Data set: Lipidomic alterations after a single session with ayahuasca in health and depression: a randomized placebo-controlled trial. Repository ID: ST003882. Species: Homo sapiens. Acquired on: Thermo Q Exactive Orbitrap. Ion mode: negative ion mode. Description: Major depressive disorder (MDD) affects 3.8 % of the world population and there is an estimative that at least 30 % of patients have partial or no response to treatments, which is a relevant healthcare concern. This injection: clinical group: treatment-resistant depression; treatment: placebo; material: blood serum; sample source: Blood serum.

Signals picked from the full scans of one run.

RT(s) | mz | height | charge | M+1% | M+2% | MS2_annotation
114 | 276.9429 | 8.5e5 | - | - | - |
114 | 509.0215 | 7.6e5 | - | - | - |
114 | 604.9552 | 7.3e5 | 1 | 14 | - |
114 | 485.0030 | 7.2e5 | - | - | - |
114 | 444.9847 | 7.1e5 | - | - | - |
114 | 320.9968 | 7.0e5 | - | - | - |
114 | 263.0125 | 6.8e5 | - | - | - |
114 | 358.9949 | 5.7e5 | - | - | - |
114 | 500.9157 | 5.6e5 | - | - | - |
114 | 879.0450 | 5.3e5 | - | - | - |
114 | 567.0057 | 5.2e5 | - | - | - |
114 | 526.9876 | 5.1e5 | - | - | - |
114 | 574.9933 | 4.9e5 | - | - | - |
115 | 209.0043 | 1.9e6 | - | - | - |
115 | 358.9459 | 1.3e6 | 1 | 13 | 8 |
115 | 362.9816 | 1.3e6 | - | - | - |
115 | 440.9490 | 1.3e6 | 1 | 16 | - |
115 | 463.0125 | 6.0e5 | - | - | - |
115 | 280.9787 | 5.9e5 | - | - | - |
115 | 377.0582 | 5.9e5 | - | - | - |
115 | 500.9701 | 5.8e5 | - | - | - |
115 | 200.9451 | 5.8e5 | - | - | - |
116 | 254.9610 | 2.5e6 | - | - | - |
116 | 141.0627 | 7.4e5 | - | - | - |
116 | 381.0091 | 7.1e5 | - | - | - |
116 | 140.9727 | 1.0e6 | - | - | - |
116 | 418.9127 | 8.4e5 | - | - | - |
118 | 396.9306 | 7.5e5 | 1 | 22 | - |
119 | 119.9470 | 1.2e6 | - | - | - |
120 | 146.9659 | 2.0e7 | 1 | 0 | 1 |
121 | 167.9317 | 3.2e6 | - | - | - |
121 | 169.9288 | 1.0e6 | - | - | - |
127 | 277.2173 | 1.8e6 | 1 | 16 | - |
133 | 227.2016 | 4.2e6 | 1 | 15 | - | C14H27O2-
133 | 142.0202 | 1.9e6 | - | - | - |
135 | 327.2329 | 1.5e6 | 1 | 25 | - |
137 | 156.9908 | 5.7e6 | 1 | 4 | 7 |
150 | 253.2173 | 7.3e6 | 1 | 17 | 1 |
161 | 303.2329 | 2.4e6 | 1 | 24 | - |
165 | 205.1597 | 9.6e5 | 1 | 13 | - |
168 | 370.8687 | 7.3e5 | - | - | - |
169 | 233.9242 | 8.2e5 | 1 | 12 | - |
173 | 310.9021 | 1.9e6 | - | - | - |
174 | 232.9246 | 5.2e6 | - | - | - |
174 | 374.8944 | 6.8e5 | - | - | - |
176 | 292.9459 | 5.1e5 | - | - | - |
179 | 292.8915 | 1.6e6 | - | - | - |
179 | 361.2359 | 1.0e6 | 1 | 21 | - |
179 | 234.9215 | 5.4e5 | - | - | - |
180 | 279.2329 | 2.5e7 | 1 | 20 | 2 |
180 | 375.2207 | 9.0e5 | 1 | 22 | - |
189 | 361.1872 | 5.8e6 | 1 | 18 | 6 |
189 | 301.1660 | 5.4e6 | 1 | 13 | 6 |
194 | 352.9290 | 5.7e5 | - | - | - |
196 | 456.9954 | 8.1e5 | 1 | 18 | - |
197 | 219.0069 | 8.2e5 | - | - | - |
199 | 218.9991 | 4.9e5 | - | - | - |
199 | 216.9920 | 5.1e5 | - | - | - |
202 | 201.0255 | 2.6e7 | 1 | 10 | 14 |
202 | 283.0286 | 2.4e6 | 1 | 17 | 12 |
202 | 187.0098 | 1.1e6 | 1 | 11 | 14 |
202 | 210.9317 | 7.9e5 | - | - | - |
202 | 237.9924 | 6.0e5 | 1 | 14 | - |
202 | 238.9895 | 5.9e5 | - | - | - |
203 | 236.9922 | 3.6e6 | - | - | - |
203 | 202.9874 | 3.1e6 | - | - | - |
203 | 220.9958 | 1.6e6 | 1 | 9 | - |
204 | 374.9921 | 2.8e6 | - | - | - |
204 | 359.0147 | 2.2e6 | 1 | 23 | 16 |
204 | 254.9486 | 2.0e6 | - | - | - |
204 | 270.9261 | 5.9e5 | - | - | - |
204 | 391.9082 | 9.3e5 | - | - | - |
206 | 235.9535 | 1.3e6 | - | - | - |
207 | 286.9120 | 2.1e6 | - | - | - |
208 | 288.9090 | 9.7e5 | - | - | - |
212 | 208.9346 | 2.1e6 | - | - | - |
218 | 364.8891 | 6.6e5 | - | - | - |
219 | 313.9310 | 2.5e6 | - | - | - |
226 | 543.2971 | 6.1e5 | 1 | 26 | - |
228 | 361.2596 | 7.9e5 | 1 | 21 | - | C19H37O6-
238 | 351.2207 | 1.5e6 | 1 | 16 | - |
239 | 255.2329 | 3.6e7 | 1 | 17 | 1 |
239 | 337.2360 | 1.2e6 | 1 | 19 | - |
239 | 413.2221 | 5.0e5 | 1 | 19 | - |
265 | 439.2377 | 6.5e5 | 1 | 22 | - |
266 | 377.2364 | 2.3e6 | 1 | 22 | - |
266 | 363.2517 | 2.2e6 | 1 | 19 | - |
266 | 281.2486 | 5.8e7 | 1 | 20 | 2 |
272 | 143.1077 | 1.3e6 | - | - | - | C8H15O2-
278 | 143.1077 | 1.3e6 | - | - | - | C8H15O2-
291 | 143.1077 | 1.4e6 | - | - | - | C8H15O2-
295 | 816.5766 | 5.2e5 | 1 | 59 | - | PC 34:2, C42H80NO8P [M+CH3COO]-
296 | 269.2487 | 1.1e6 | 1 | 19 | - |
310 | 375.1848 | 6.8e5 | 1 | 27 | 17 |
313 | 389.2910 | 5.2e6 | 1 | 21 | 2 |
314 | 695.3120 | 5.1e6 | 1 | 42 | 10 |
325 | 380.0325 | 5.7e5 | - | - | - |
326 | 112.9856 | 1.1e6 | - | - | - |
326 | 519.2789 | 8.2e5 | 1 | 34 | - |
326 | 540.3214 | 5.7e5 | 1 | 39 | - |
327 | 389.2910 | 1.1e8 | 1 | 23 | 3 |
327 | 365.2463 | 1.2e7 | 1 | 21 | 29 |
327 | 441.2629 | 9.4e6 | 1 | 26 | 33 |
327 | 375.2752 | 2.3e6 | 1 | 22 | - |
327 | 124.9914 | 1.5e6 | - | - | - |
327 | 470.2794 | 8.2e5 | - | - | - |
327 | 353.0138 | 7.7e5 | 1 | 20 | 53 |
327 | 489.2476 | 7.7e5 | 1 | 31 | 44 |
328 | 112.9856 | 1.1e6 | - | - | - |
335 | 578.3463 | 1.5e6 | 1 | 32 | 8 |
336 | 169.9288 | 9.6e5 | - | - | - |
338 | 167.9317 | 2.9e6 | - | - | - |
352 | 283.2643 | 3.2e7 | 1 | 19 | 2 |
352 | 379.2521 | 1.1e6 | 1 | 24 | - |
352 | 365.2671 | 1.1e6 | 1 | 19 | - |
376 | 146.9659 | 1.8e7 | - | - | - |
382 | 554.3462 | 9.0e5 | 1 | 35 | 7 |
421 | 554.3463 | 6.9e6 | 1 | 28 | 6 |
422 | 636.3493 | 4.9e5 | - | - | - |
424 | 143.1077 | 1.3e6 | - | - | - | C8H15O2-
426 | 417.3223 | 3.0e6 | 1 | 28 | 4 | C23H45O6-
436 | 580.3620 | 8.1e5 | - | - | - |
447 | 519.2791 | 8.7e5 | 1 | 35 | - |
448 | 417.3222 | 6.6e7 | 1 | 26 | 4 |
448 | 393.2779 | 6.8e6 | 1 | 22 | 31 |
448 | 442.2655 | 1.7e6 | - | - | - |
448 | 403.3065 | 1.7e6 | 1 | 26 | - |
448 | 444.2621 | 6.4e5 | - | - | - |
483 | 761.5816 | 1.8e6 | 1 | 44 | 15 |
484 | 546.2590 | 2.2e6 | 1 | 34 | - |
484 | 842.5920 | 8.2e5 | - | - | - |
487 | 686.5687 | 4.9e5 | - | - | - |
488 | 311.2956 | 6.0e5 | - | - | - |
490 | 521.2372 | 6.4e5 | - | - | - |
492 | 519.2399 | 1.4e6 | - | - | - |
493 | 470.2795 | 2.3e6 | 1 | 29 | - |
495 | 468.2817 | 3.8e7 | - | - | - |
495 | 491.2436 | 7.5e5 | - | - | - |
497 | 490.2510 | 5.7e5 | - | - | - |
502 | 437.2765 | 5.3e5 | - | - | - |
502 | 520.2413 | 5.1e5 | - | - | - |
503 | 469.2839 | 1.1e7 | - | - | - |
503 | 442.2655 | 6.9e6 | - | - | - |
503 | 444.2627 | 2.6e6 | - | - | - |
503 | 489.2474 | 1.6e6 | - | - | - |
503 | 520.2819 | 1.4e6 | - | - | - |
503 | 465.2727 | 1.3e6 | - | - | - |
503 | 844.6079 | 7.1e5 | - | - | - |
506 | 479.2244 | 6.2e5 | 1 | 36 | 54 |
506 | 443.2471 | 3.0e6 | 1 | 32 | 15 |
512 | 690.5609 | 8.7e5 | - | - | - |
512 | 365.2662 | 6.1e5 | - | - | - |
512 | 854.5930 | 5.5e5 | - | - | - |
512 | 775.6135 | 5.0e5 | 1 | 37 | - |
512 | 389.3093 | 9.1e6 | 1 | 25 | 4 |
512 | 661.5258 | 1.0e6 | 1 | 53 | - |
512 | 853.5891 | 5.7e5 | - | - | - |
513 | 543.2847 | 2.4e6 | - | - | - |
518 | 459.3280 | 5.0e5 | - | - | - |
519 | 683.5942 | 1.1e6 | - | - | - |
520 | 445.3535 | 2.0e6 | 1 | 32 | - |
520 | 544.2865 | 1.0e6 | - | - | - |
522 | 466.2819 | 5.6e5 | - | - | - |
523 | 469.3111 | 7.2e5 | - | - | - |
523 | 585.3312 | 5.3e5 | - | - | - |
524 | 465.3347 | 1.2e6 | - | - | - |
524 | 445.2577 | 6.0e5 | - | - | - |
525 | 112.9856 | 2.2e6 | - | - | - |
525 | 496.3128 | 7.9e5 | - | - | - |
525 | 279.9178 | 6.2e5 | - | - | - |
525 | 396.3478 | 7.5e5 | - | - | - |
526 | 465.3075 | 2.6e8 | 1 | 35 | 7 | C23H45O9-
526 | 441.2631 | 2.5e7 | - | - | - |
526 | 451.2921 | 1.5e7 | 1 | 29 | - |
526 | 443.2598 | 8.9e6 | - | - | - |
526 | 493.3386 | 4.5e6 | - | - | - |
526 | 885.5502 | 3.6e6 | 1 | 50 | 15 |
526 | 519.2790 | 3.4e6 | - | - | - |
526 | 406.2890 | 2.0e6 | - | - | - |
526 | 689.5580 | 1.3e6 | - | - | - |
526 | 483.2635 | 8.4e5 | 1 | 36 | - |
526 | 539.3251 | 7.0e5 | - | - | - |
530 | 861.5501 | 8.9e5 | 1 | 54 | 21 | PI 36:2, C45H83O13P [M-H]-
530 | 465.3518 | 7.0e5 | 1 | 30 | - |
531 | 603.2510 | 7.0e5 | - | - | - |
532 | 453.2889 | 1.1e6 | - | - | - |
533 | 465.3347 | 1.2e6 | 1 | 23 | - |
533 | 407.2824 | 5.2e5 | - | - | - |
535 | 405.2861 | 6.8e6 | - | - | - |
535 | 543.2295 | 7.1e5 | 1 | 35 | - |
535 | 509.3529 | 5.7e5 | - | - | - |
538 | 465.3422 | 1.7e6 | 1 | 32 | - |
541 | 507.4779 | 5.4e5 | 1 | 36 | - |
542 | 564.3441 | 3.2e6 | 1 | 37 | 12 |
543 | 547.3130 | 8.7e5 | - | - | - |
543 | 494.3415 | 1.6e6 | - | - | - |
544 | 866.5830 | 6.7e5 | - | - | - |
548 | 864.5764 | 3.4e6 | - | - | - | PC 38:6, C46H80NO8P [M+CH3COO]-
550 | 555.3030 | 2.5e6 | - | - | - |
552 | 616.3260 | 4.9e6 | - | - | - |
552 | 865.5798 | 1.9e6 | - | - | - |
552 | 556.3044 | 1.3e6 | - | - | - |
552 | 479.3225 | 1.1e6 | - | - | - |
552 | 339.3267 | 6.5e5 | - | - | - |
560 | 557.3004 | 5.4e5 | - | - | - |
563 | 617.3231 | 2.0e6 | - | - | - |
563 | 279.9179 | 5.0e5 | - | - | - |
564 | 670.2976 | 7.0e5 | - | - | - |
572 | 137.0275 | 5.3e5 | - | - | - |
580 | 775.6136 | 7.0e5 | - | - | - |
591 | 167.9317 | 9.5e5 | - | - | - |
591 | 549.5254 | 4.9e5 | - | - | - |
594 | 615.3241 | 1.0e7 | - | - | - |
594 | 618.2990 | 5.5e6 | 1 | 39 | 18 |
594 | 591.2800 | 5.2e6 | 1 | 41 | 52 |
594 | 669.2962 | 2.1e6 | 1 | 33 | 16 |
594 | 601.3087 | 8.3e5 | - | - | - |
594 | 775.6139 | 7.1e5 | 1 | 68 | - |
595 | 842.5832 | 1.2e6 | 1 | 25 | - |
595 | 618.3247 | 7.3e5 | - | - | - |
598 | 583.3814 | 6.9e5 | - | - | - |
599 | 667.5999 | 2.8e6 | 1 | 53 | 11 |
599 | 670.5744 | 1.1e6 | 1 | 47 | - |
599 | 643.5551 | 7.9e5 | 1 | 53 | 37 |
600 | 840.5765 | 8.2e6 | 1 | 49 | - |
600 | 582.3777 | 1.9e6 | - | - | - | LPC 18:0, C26H54NO7P [M+CH3COO]-
600 | 922.5799 | 5.0e5 | 1 | 65 | - |
601 | 509.3583 | 6.8e5 | - | - | - |
604 | 511.3312 | 6.2e5 | - | - | - |
606 | 585.3297 | 6.0e5 | 1 | 42 | - |
607 | 317.0370 | 2.1e6 | - | - | - |
607 | 377.0582 | 1.1e6 | - | - | - |
607 | 639.2647 | 7.5e5 | 1 | 47 | 55 |
609 | 507.3543 | 2.0e7 | 1 | 35 | 7 |
609 | 801.2641 | 9.2e5 | - | - | - |
609 | 765.2873 | 6.4e5 | 1 | 78 | 41 |
609 | 228.0403 | 6.2e5 | - | - | - |
609 | 803.2622 | 5.7e5 | - | - | - |
609 | 229.0381 | 5.5e5 | - | - | - |
610 | 447.3338 | 5.1e5 | 1 | 24 | - |
611 | 510.3290 | 1.9e6 | - | - | - |
612 | 483.3099 | 1.3e6 | 1 | 32 | 42 |
615 | 367.3581 | 6.8e5 | - | - | - |
616 | 869.6112 | 8.7e5 | - | - | - |
616 | 353.0137 | 8.1e5 | - | - | - |
622 | 370.8689 | 6.3e5 | - | - | - |
623 | 292.8916 | 2.0e6 | - | - | - |
624 | 154.9474 | 4.3e6 | - | - | - |
624 | 868.6080 | 1.7e6 | - | - | - | PC 38:4, C46H84NO8P [M+CH3COO]-
624 | 525.3300 | 1.0e6 | 1 | 33 | - |
624 | 591.5724 | 8.7e5 | - | - | - |
624 | 997.8290 | 8.2e5 | 1 | 63 | 34 |
624 | 155.9469 | 5.3e5 | - | - | - |
624 | 453.2894 | 4.9e5 | - | - | - |
625 | 965.8513 | 1.2e6 | 1 | 71 | 24 |
625 | 941.8065 | 6.8e5 | 1 | 54 | 35 |
625 | 288.9091 | 6.0e5 | - | - | - |
625 | 968.8241 | 5.1e5 | - | - | - |
625 | 659.3713 | 5.0e5 | - | - | - |
625 | 232.9246 | 5.7e6 | - | - | - |
625 | 452.2949 | 2.1e6 | - | - | - |
625 | 270.9261 | 9.0e5 | - | - | - |
625 | 802.2652 | 4.9e5 | - | - | - |
626 | 172.9579 | 8.6e6 | - | - | - |
626 | 318.9955 | 6.0e5 | - | - | - |
627 | 389.3094 | 4.9e6 | 1 | 25 | - |
627 | 310.9022 | 2.0e6 | - | - | - |
627 | 174.9547 | 6.2e5 | - | - | - |
627 | 374.8946 | 1.5e6 | - | - | - |
627 | 173.9575 | 7.9e5 | - | - | - |
627 | 434.8614 | 7.4e5 | - | - | - |
627 | 687.3095 | 7.1e5 | - | - | - |
627 | 541.3477 | 6.5e5 | - | - | - |
627 | 521.2368 | 6.0e5 | - | - | - |
627 | 561.2874 | 5.9e5 | - | - | - |
627 | 643.3555 | 5.7e5 | - | - | - |
627 | 352.9487 | 5.0e5 | - | - | - |
628 | 451.2919 | 7.4e6 | - | - | - |
628 | 542.3197 | 2.0e6 | - | - | - |
628 | 284.9906 | 1.1e6 | - | - | - |
628 | 741.2979 | 9.2e5 | 1 | 66 | 62 |
628 | 597.3499 | 7.9e5 | 1 | 45 | - |
628 | 633.3269 | 7.5e5 | - | - | - |
628 | 412.8955 | 7.5e5 | - | - | - |
628 | 675.2913 | 7.0e5 | 1 | 54 | - |
628 | 537.3127 | 5.1e5 | - | - | - |
628 | 390.9141 | 5.0e5 | - | - | - |
628 | 311.9017 | 4.8e5 | - | - | - |
629 | 254.9487 | 1.7e6 | - | - | - |
629 | 615.2707 | 9.6e5 | 1 | 43 | - |
629 | 547.3126 | 6.0e5 | - | - | - |
629 | 523.3312 | 8.8e6 | 1 | 34 | - |
629 | 405.2862 | 2.7e6 | 1 | 29 | - |
629 | 236.9923 | 2.4e6 | - | - | - |
629 | 657.3713 | 2.0e6 | 1 | 58 | - |
629 | 468.3087 | 1.4e6 | - | - | - |
630 | 537.3470 | 1.1e8 | 1 | 40 | 12 |
630 | 540.3215 | 1.6e7 | 1 | 37 | - |
630 | 513.3024 | 9.6e6 | 1 | 39 | 43 |
630 | 477.3257 | 3.9e6 | 1 | 35 | - |
630 | 591.3181 | 2.3e6 | 1 | 39 | 15 |
630 | 208.9347 | 2.1e6 | - | - | - |
630 | 660.3463 | 8.8e5 | 1 | 56 | - |
630 | 465.2731 | 6.3e5 | - | - | - |
630 | 234.9215 | 6.0e5 | - | - | - |
630 | 336.9644 | 5.8e5 | - | - | - |
630 | 630.3427 | 5.1e5 | - | - | - |
631 | 202.9875 | 4.3e6 | 1 | 7 | - |
631 | 314.9280 | 1.9e6 | - | - | - |
631 | 543.2848 | 1.3e6 | 1 | 39 | - |
631 | 543.3195 | 6.2e5 | - | - | - |
631 | 381.3739 | 5.9e5 | - | - | - |
631 | 543.2299 | 5.3e5 | - | - | - |
632 | 187.0099 | 5.4e5 | - | - | - |
632 | 127.0013 | 2.9e6 | - | - | - |
632 | 444.2624 | 1.6e6 | - | - | - |
632 | 279.9179 | 1.3e6 | - | - | - |
633 | 254.9611 | 1.6e6 | - | - | - |
633 | 232.9790 | 8.6e5 | - | - | - |
633 | 292.9460 | 7.8e5 | - | - | - |
633 | 143.0211 | 6.4e5 | - | - | - |
633 | 535.3863 | 5.4e5 | 1 | 39 | - |
633 | 293.8912 | 5.2e5 | - | - | - |
634 | 441.2632 | 1.6e7 | - | - | - |
634 | 818.5924 | 4.8e6 | 1 | 49 | 17 |
634 | 352.9292 | 2.2e6 | 1 | 12 | - |
634 | 519.2403 | 1.4e6 | - | - | - |
634 | 620.2983 | 4.9e5 | - | - | - |
634 | 794.5473 | 4.8e5 | - | - | - |
634 | 443.2596 | 6.6e6 | - | - | - |
634 | 519.2791 | 2.1e6 | 1 | 34 | - |
634 | 286.9121 | 1.2e6 | - | - | - |
634 | 396.9309 | 1.1e6 | - | - | - |
634 | 366.9935 | 7.8e5 | - | - | - |
634 | 451.4521 | 6.0e5 | - | - | - |
634 | 790.5610 | 6.0e5 | 1 | 47 | - |
634 | 330.8928 | 5.4e5 | - | - | - |
635 | 434.9321 | 8.3e5 | - | - | - |
635 | 358.9460 | 5.4e5 | - | - | - |
636 | 442.2656 | 4.4e6 | - | - | - |
637 | 210.9317 | 7.7e5 | - | - | - |
637 | 336.9098 | 5.8e5 | - | - | - |
637 | 414.8870 | 1.0e6 | - | - | - |
638 | 900.5957 | 1.1e6 | - | - | - |
638 | 392.9055 | 5.0e5 | - | - | - |
639 | 299.0809 | 2.0e6 | - | - | - |
639 | 605.4797 | 2.3e6 | 1 | 38 | - |
640 | 142.0202 | 2.9e6 | - | - | - |
640 | 509.3581 | 5.7e5 | - | - | - |
641 | 687.3639 | 1.0e7 | 1 | 53 | 28 |
641 | 374.9922 | 4.1e6 | - | - | - |
641 | 663.3197 | 3.1e6 | 1 | 55 | 63 |
641 | 233.9243 | 7.9e5 | - | - | - |
642 | 627.3424 | 3.2e6 | 1 | 54 | 27 |
642 | 690.3383 | 2.9e6 | 1 | 52 | 33 |
642 | 220.9959 | 1.9e6 | - | - | - |
642 | 747.3311 | 1.4e6 | 1 | 67 | 38 |
642 | 741.3358 | 1.2e6 | 1 | 52 | 25 |
642 | 673.3486 | 7.6e5 | - | - | - |
642 | 723.2864 | 7.0e5 | 1 | 66 | 76 |
642 | 216.9921 | 6.1e5 | - | - | - |
642 | 762.5085 | 5.7e5 | - | - | - |
642 | 219.0070 | 1.1e6 | - | - | - |
643 | 223.0200 | 3.5e6 | - | - | - |
643 | 538.9987 | 7.4e5 | - | - | - |
644 | 215.0051 | 2.6e6 | - | - | - |
644 | 633.6192 | 1.2e6 | 1 | 44 | - |
644 | 300.0095 | 1.2e6 | - | - | - |
644 | 465.4676 | 5.4e5 | 1 | 41 | - |
644 | 238.9896 | 5.1e5 | - | - | - |
644 | 873.3034 | 4.9e5 | 1 | 67 | 80 |
644 | 565.3782 | 2.6e6 | 1 | 42 | 13 |
644 | 395.3894 | 7.6e5 | 1 | 35 | - |
644 | 611.3655 | 5.6e5 | - | - | - |
644 | 651.5215 | 5.6e5 | - | - | - |
644 | 568.3530 | 5.4e5 | 1 | 39 | - |
645 | 400.9986 | 7.8e5 | - | - | - |
645 | 418.9131 | 6.3e5 | - | - | - |
645 | 218.9992 | 5.8e5 | - | - | - |
646 | 217.0392 | 9.1e5 | - | - | - |
647 | 677.5361 | 9.1e5 | 1 | 49 | - |
647 | 837.3267 | 6.5e5 | - | - | - |
647 | 299.0062 | 1.2e7 | - | - | - |
647 | 274.9718 | 1.2e6 | - | - | - |
648 | 250.9816 | 7.3e5 | - | - | - |
649 | 456.9956 | 1.8e6 | - | - | - |
651 | 387.0263 | 1.1e6 | - | - | - |
651 | 627.5202 | 5.2e5 | - | - | - |
652 | 217.0140 | 5.5e5 | - | - | - |
652 | 463.0126 | 1.9e6 | - | - | - |
652 | 653.5364 | 6.2e5 | - | - | - |
653 | 679.5523 | 9.2e5 | 1 | 40 | - |
653 | 409.4053 | 6.8e5 | - | - | - |
654 | 675.6661 | 1.2e6 | 1 | 52 | - |
654 | 239.0596 | 7.3e5 | - | - | - |
654 | 375.9958 | 5.3e5 | - | - | - |
654 | 137.0275 | 1.0e6 | - | - | - |
654 | 493.4991 | 7.5e5 | 1 | 37 | - |
654 | 545.0155 | 5.8e5 | - | - | - |
656 | 507.5145 | 8.9e5 | 1 | 35 | - |
